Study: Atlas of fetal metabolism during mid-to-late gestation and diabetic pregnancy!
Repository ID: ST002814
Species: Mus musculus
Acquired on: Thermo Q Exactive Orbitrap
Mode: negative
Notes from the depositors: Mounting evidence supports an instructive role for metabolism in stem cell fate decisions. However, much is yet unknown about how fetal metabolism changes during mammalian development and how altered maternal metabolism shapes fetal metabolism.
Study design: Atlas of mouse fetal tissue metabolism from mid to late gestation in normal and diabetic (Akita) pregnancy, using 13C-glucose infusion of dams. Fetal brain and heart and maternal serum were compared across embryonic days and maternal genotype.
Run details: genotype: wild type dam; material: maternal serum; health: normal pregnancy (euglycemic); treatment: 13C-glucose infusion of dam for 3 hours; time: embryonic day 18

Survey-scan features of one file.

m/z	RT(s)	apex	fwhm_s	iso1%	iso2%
425.024	724	2.0e4	27	-	-
459.141	724	1.9e4	27	-	-
190.946	724	1.9e4	17	-	-
428.995	724	1.4e4	27	-	-
194.904	727	3.2e5	70	-	-
145.143	727	9.3e4	20	-	-
145.117	727	7.1e4	20	-	-
145.079	727	7.0e4	16	-	-
195.904	727	4.7e4	67	-	-
223.087	727	4.2e4	40	-	-
114.933	727	2.8e4	67	-	-
191.049	727	2.6e4	27	-	-
367.040	727	2.3e4	30	-	-
307.028	727	2.2e4	37	-	-
145.106	727	1.7e4	23	-	-
118.925	727	1.5e4	77	-	-
379.041	727	1.4e4	40	-	-
595.093	727	1.4e4	27	-	-
316.889	727	1.3e4	81	-	-
574.069	727	1.3e4	23	-	-
145.104	731	3.6e4	30	-	-
184.989	731	3.3e4	27	-	-
272.882	731	3.2e4	158	-	-
466.999	731	2.9e4	37	-	-
349.030	731	2.8e4	33	-	-
389.022	731	2.1e4	30	-	-
615.093	731	1.9e4	23	-	-
260.909	731	1.8e4	151	-	-
184.968	731	1.8e4	60	-	-
448.988	731	1.8e4	30	-	-
504.984	731	1.6e4	33	-	-
303.012	731	1.5e4	34	-	-
185.117	731	1.4e4	83	-	-
200.941	734	2.5e4	281	-	-
410.040	734	1.3e4	37	-	-
183.031	741	3.6e4	23	-	-
461.149	741	1.8e4	27	-	-
131.070	741	1.5e4	331	-	-
278.928	741	1.5e4	158	-	-
341.190	744	2.1e5	30	16	-
363.173	744	6.1e4	23	15	-
319.209	744	2.8e4	27	-	-
447.154	744	1.8e4	24	-	-
439.167	744	1.8e4	23	-	-
173.116	744	1.3e4	27	-	-
357.165	744	1.3e4	20	-	-
173.077	747	5.4e4	10	-	-
182.997	747	4.2e4	57	-	-
489.155	747	2.4e4	27	-	-
173.134	747	2.3e4	17	-	-
182.927	747	2.1e4	27	-	-
493.320	747	2.0e4	24	-	-
273.060	747	1.8e4	33	-	-
309.036	747	1.6e4	30	-	-
173.071	747	1.4e4	23	-	-
433.031	747	1.3e4	23	-	-
347.215	751	3.6e5	24	20	3
271.080	751	1.7e5	33	10	-
521.325	751	1.6e5	17	32	10
293.062	751	1.4e5	37	11	-
391.179	751	1.1e5	27	18	-
178.058	751	1.0e5	37	-	-
182.955	751	9.5e4	40	-	-
384.191	751	9.4e4	33	22	-
373.064	751	7.3e4	33	-	-
211.059	751	6.8e4	37	-	-
445.191	751	6.1e4	24	20	-
543.307	751	6.0e4	17	29	-
451.042	751	5.2e4	37	21	-
156.076	751	4.5e4	30	-	-
355.054	751	4.2e4	37	-	-
467.173	751	4.1e4	27	-	-
455.013	751	3.6e4	40	-	-
385.171	751	3.4e4	20	-	-
565.289	751	3.3e4	20	-	-
184.952	751	3.0e4	110	-	-
475.160	751	2.5e4	23	-	-
182.945	751	2.5e4	47	-	-
619.303	751	2.1e4	17	-	-
695.437	751	2.1e4	17	-	-
667.431	751	2.0e4	17	-	-
251.093	751	2.0e4	37	-	-
558.302	751	1.9e4	23	-	-
450.045	751	1.4e4	27	-	-
387.112	751	1.4e4	23	-	-
569.157	751	1.3e4	17	-	-
629.123	751	1.3e4	17	-	-
235.078	754	1.7e5	40	10	-
257.086	754	1.1e5	30	10	-
174.101	754	9.5e4	27	-	-
182.955	754	9.5e4	106	-	-
173.163	754	5.7e4	30	-	-
173.080	754	5.0e4	20	-	-
173.095	754	4.9e4	27	-	-
173.097	754	4.6e4	20	-	-
362.147	754	4.5e4	40	-	-
184.935	754	3.0e4	20	-	-
295.042	754	2.8e4	40	-	-
347.068	754	2.0e4	27	-	-
476.995	754	2.0e4	37	-	-
173.093	754	2.0e4	27	-	-
580.283	754	2.0e4	20	-	-
176.113	754	1.9e4	27	-	-
372.068	754	1.9e4	30	-	-
407.152	754	1.8e4	20	-	-
407.047	754	1.5e4	33	-	-
329.070	754	1.4e4	27	-	-
475.012	754	1.4e4	30	-	-
196.082	754	1.3e4	27	-	-
279.068	757	1.1e5	40	-	-
301.050	757	7.0e4	47	12	-
377.036	757	3.1e4	33	-	-
251.052	757	2.6e4	33	-	-
417.028	757	1.5e4	33	-	-
453.029	757	1.3e4	27	-	-
182.990	761	1.1e5	50	-	-
315.044	761	4.3e4	37	-	-
182.979	761	3.6e4	60	-	-
395.046	761	1.9e4	33	-	-
485.024	761	1.7e4	37	-	-
317.023	761	1.6e4	40	-	-
94.991	764	1.2e5	57	-	-
173.111	764	3.1e4	30	-	-
104.999	764	1.7e4	176	-	-
341.042	764	1.3e4	40	-	-
94.968	767	1.9e4	68	-	-
337.026	767	1.3e4	40	-	-
182.992	771	5.4e4	20	-	-
317.873	771	2.8e4	31	-	-
277.930	771	2.3e4	179	-	-
182.937	774	1.2e5	41	-	-
184.952	774	2.8e4	109	-	-
199.952	774	2.8e4	162	-	-
160.968	774	2.7e4	130	-	-
173.126	774	1.5e4	23	-	-
241.964	774	1.3e4	96	-	-
112.936	777	1.7e5	24	-	-
187.119	777	1.5e5	28	8	-
276.931	777	1.3e5	176	-	-
209.100	777	2.8e4	31	-	-
380.904	777	2.5e4	123	-	-
242.960	777	2.2e4	92	-	-
200.950	777	1.5e4	155	-	-
196.974	777	1.3e4	21	-	-
378.878	777	1.3e4	104	-	-
94.991	781	1.5e5	17	-	-
164.982	781	3.4e4	109	-	-
219.939	781	2.9e4	180	-	-
259.920	781	2.7e4	190	-	-
302.927	781	1.8e4	126	-	-
163.986	781	1.8e4	116	-	-
186.964	781	1.7e4	208	-	-
440.870	781	1.5e4	123	-	-
198.953	784	2.0e5	165	-	-
182.988	784	1.0e5	27	-	-
197.956	784	5.1e4	162	-	-
182.930	784	4.8e4	38	-	-
297.916	784	4.0e4	146	-	-
280.902	784	3.4e4	164	-	-
337.897	784	1.7e4	132	-	-
360.867	784	1.7e4	93	-	-
260.917	784	1.3e4	169	-	-
470.007	784	1.3e4	119	-	-
258.920	788	1.4e5	194	-	-
184.990	788	1.9e4	24	-	-
300.902	788	1.9e4	219	-	-
221.935	788	1.3e4	166	-	-
220.935	791	1.1e5	187	-	-
182.899	791	5.2e4	14	-	-
379.907	791	1.4e4	116	-	-
298.912	795	1.4e5	146	-	-
257.924	795	3.9e4	176	-	-
275.934	795	3.5e4	176	-	-
264.942	795	1.5e4	106	-	-
254.981	798	6.6e4	28	-	-
357.026	798	1.8e4	42	-	-
182.989	802	1.0e5	49	-	-
358.879	802	3.1e4	157	27	-
319.898	805	1.8e4	147	-	-
400.859	805	1.4e4	98	-	-
320.895	809	6.2e4	140	-	-
184.951	809	2.7e4	88	-	-
321.894	809	1.3e4	133	-	-
260.928	813	3.4e4	139	-	-
299.912	813	2.7e4	150	-	-
360.887	813	2.4e4	186	-	-
398.871	813	2.3e4	165	-	-
184.935	816	2.7e4	42	-	-
182.995	816	2.6e4	70	-	-
260.873	823	1.7e5	35	-	-
398.823	823	1.2e5	25	-	-
336.897	823	7.9e4	200	-	-
118.941	823	5.8e4	42	-	-
378.842	823	2.4e4	39	-	-
358.837	823	2.2e4	38	-	-
442.786	823	1.8e4	21	-	-
358.849	823	1.8e4	35	-	-
276.847	823	1.6e4	46	-	-
471.960	823	1.6e4	25	-	-
94.991	826	2.3e5	46	-	-
282.855	826	5.4e4	35	-	-
420.805	826	3.6e4	25	-	-
198.907	826	2.5e4	25	-	-
335.901	826	2.2e4	156	-	-
234.913	826	1.6e4	53	-	-
322.847	826	1.5e4	46	-	-
252.923	830	4.0e4	60	-	-
158.924	833	1.3e5	28	-	-
182.899	833	7.8e4	25	-	-
362.821	833	6.1e4	25	-	-
184.895	833	2.4e4	39	-	-
384.802	833	1.9e4	28	-	-
380.831	833	1.5e4	50	-	-
438.815	833	1.4e4	28	-	-
340.839	837	1.7e5	28	-	-
551.925	837	1.4e4	28	-	-
182.939	841	5.0e4	31	-	-
378.794	841	1.3e4	21	-	-
510.874	844	1.4e4	151	-	-
478.789	844	1.4e4	35	-	-
182.998	851	2.8e4	28	-	-
182.896	858	1.0e5	35	-	-
182.956	862	8.2e4	109	-	-
214.938	862	1.6e4	168	-	-
411.088	865	2.5e4	109	-	-
343.062	865	2.0e4	134	-	-
182.942	865	1.7e4	67	-	-
208.933	865	1.3e4	130	-	-
266.010	865	1.3e4	161	-	-
170.995	869	6.3e4	256	-	-
388.890	869	2.0e4	130	-	-
236.920	872	2.0e4	172	-	-
94.991	876	3.8e5	53	-	-
182.998	876	3.4e4	32	-	-
325.183	876	2.0e4	274	-	-
484.878	876	2.0e4	92	-	-
198.966	876	1.5e4	175	-	-
408.900	876	1.3e4	85	-	-
406.901	879	1.7e5	109	-	-
182.979	879	3.1e4	56	-	-
182.995	879	2.8e4	25	-	-
156.954	879	2.5e4	158	-	-
174.916	879	2.1e4	179	-	-
293.977	879	1.5e4	130	-	-
215.046	879	1.5e4	203	-	-
206.045	883	1.1e5	196	-	-
182.987	883	7.7e4	14	-	-
196.928	883	3.2e4	175	-	-
408.889	883	2.1e4	144	-	-
330.912	883	1.6e4	92	-	-
372.913	883	1.5e4	106	-	-
94.976	883	1.3e4	305	-	-
183.027	886	8.6e4	25	-	-
182.946	886	2.7e4	60	-	-
94.969	886	2.2e4	49	-	-
330.921	890	2.6e4	116	-	-
310.901	890	1.5e4	131	-	-
525.971	890	1.3e4	78	-	-
194.939	893	4.8e4	172	-	-
235.952	893	3.0e4	88	-	-
315.884	893	2.9e4	130	-	-
430.872	893	2.4e4	134	-	-
456.825	893	1.4e4	106	-	-
232.924	897	7.5e4	148	-	-
168.049	897	4.9e4	341	-	-
174.953	897	4.7e4	162	-	-
311.168	897	2.5e4	274	-	-
492.860	897	1.4e4	116	-	-
258.902	897	1.3e4	158	-	-
182.987	901	8.8e4	21	-	-
173.956	901	7.0e4	134	13	-
407.900	901	3.6e4	109	-	-
416.831	901	2.7e4	106	-	-
498.825	901	2.6e4	116	-	-
312.903	901	1.7e4	144	-	-
328.924	904	2.8e5	123	17	-
314.885	904	1.7e5	123	-	-
154.946	904	8.8e4	116	-	-
392.862	904	7.6e4	106	25	-
234.931	904	2.1e4	141	-	-
330.858	904	1.9e4	116	-	-
496.835	904	1.5e4	162	-	-
297.152	904	1.3e4	196	-	-
307.994	904	1.3e4	175	-	-
250.947	908	3.3e5	137	-	-
250.036	908	1.0e5	196	-	-
252.943	908	2.4e4	113	-	-
414.844	911	6.9e4	113	-	-
167.056	911	5.5e4	344	-	-
436.825	911	3.0e4	123	-	-
352.895	911	2.1e4	137	-	-
171.076	911	2.1e4	291	-	-
270.892	911	2.0e4	120	-	-
173.969	911	1.4e4	123	-	-
94.982	911	1.4e4	74	-	-
316.881	915	1.6e4	116	-	-
154.958	918	6.2e4	127	-	-
251.946	918	3.8e4	113	-	-
332.895	922	7.5e4	120	-	-
154.971	922	2.7e4	84	-	-
114.950	922	1.9e4	223	-	-
354.902	922	1.8e4	109	-	-
94.970	922	1.7e4	18	-	-
232.948	922	1.6e4	113	-	-
415.843	922	1.5e4	109	-	-
172.969	925	2.6e5	134	-	-
336.867	925	7.2e4	116	-	-
272.018	925	3.5e4	179	-	-
370.851	925	2.3e4	99	-	-
198.948	925	1.9e4	120	-	-
256.915	925	1.7e4	116	-	-
292.915	925	1.6e4	88	-	-
276.925	925	1.6e4	60	-	-
254.930	925	1.5e4	84	-	-
514.800	925	1.4e4	109	-	-
356.865	929	1.7e4	99	-	-
232.936	929	1.6e4	123	-	-
254.918	932	2.3e5	116	-	-
290.028	932	5.1e4	165	-	-
378.857	932	1.3e4	70	-	-
158.943	936	8.5e4	196	-	-
185.027	936	3.3e4	70	-	-
255.918	936	2.3e4	123	-	-
72.968	936	2.2e4	274	-	-
536.781	936	1.7e4	88	-	-
392.833	936	1.7e4	67	-	-
280.881	936	1.4e4	49	-	-
210.925	936	1.3e4	99	-	-
354.877	939	1.1e5	106	-	-
182.935	939	1.0e5	14	-	-
240.889	939	1.9e4	116	-	-
220.886	939	1.9e4	113	-	-
184.985	939	1.8e4	38	-	-
386.845	939	1.8e4	35	-	-
498.796	939	1.3e4	21	-	-
176.940	943	2.3e4	67	-	-
376.859	946	8.7e4	60	17	-
182.998	946	2.2e4	28	-	-
260.879	946	1.4e4	35	-	-
184.926	946	1.3e4	60	-	-
204.912	950	2.3e5	74	-	-
194.951	950	1.6e5	98	-	-
520.807	950	4.0e4	63	32	-
276.900	950	4.0e4	56	-	-
260.922	950	3.4e4	42	-	-
182.979	950	3.4e4	34	-	-
288.895	950	3.0e4	38	-	-
420.851	950	2.2e4	109	-	-
94.969	950	2.0e4	31	-	-
476.816	950	1.9e4	46	-	-
156.951	950	1.7e4	127	-	-
206.910	950	1.6e4	56	-	-
316.044	950	1.6e4	183	-	-
373.852	950	1.4e4	21	-	-
244.905	953	1.7e5	42	-	-
224.915	953	9.4e4	123	-	-
182.930	953	7.7e4	56	-	-
312.010	953	7.6e4	91	-	-
294.910	953	6.7e4	60	-	-
234.944	953	6.2e4	45	-	-
460.841	953	4.0e4	38	-	-
342.872	953	3.9e4	35	-	-
316.892	953	3.5e4	32	-	-
442.830	953	3.2e4	28	-	-
343.869	953	3.1e4	21	-	-
320.890	953	2.4e4	32	-	-
542.789	953	1.8e4	42	-	-
356.000	953	1.7e4	56	-	-
326.850	953	1.6e4	35	-	-
310.876	957	1.4e5	35	-	-
264.907	957	7.7e4	42	-	-
377.982	957	5.5e4	49	-	-
300.915	957	5.4e4	24	-	-
448.835	957	4.5e4	18	-	-
426.854	957	3.8e4	28	-	-
323.873	957	3.8e4	28	-	-
365.864	957	3.3e4	17	-	-
417.974	957	2.7e4	28	-	-
396.850	957	2.3e4	14	-	-
290.887	957	2.2e4	28	-	-
382.864	957	2.1e4	28	-	-
146.964	957	2.1e4	18	-	-
437.824	957	1.5e4	56	-	-
282.910	957	1.4e4	196	-	-
226.935	957	1.3e4	35	-	-
350.869	960	1.3e5	24	-	-
416.840	960	1.2e5	21	-	-
388.863	960	7.1e4	11	-	-
456.833	960	6.7e4	14	-	-
421.849	960	6.0e4	11	-	-
370.871	960	5.9e4	17	-	-
335.881	960	5.3e4	14	-	-
474.830	960	5.2e4	11	-	-
330.879	960	4.7e4	24	-	-
368.867	960	4.6e4	14	-	-
434.854	960	3.5e4	14	-	-
454.837	960	2.6e4	31	-	-
74.023	960	2.0e4	366	-	-
483.945	960	1.8e4	21	-	-
373.883	964	1.2e5	13	-	-
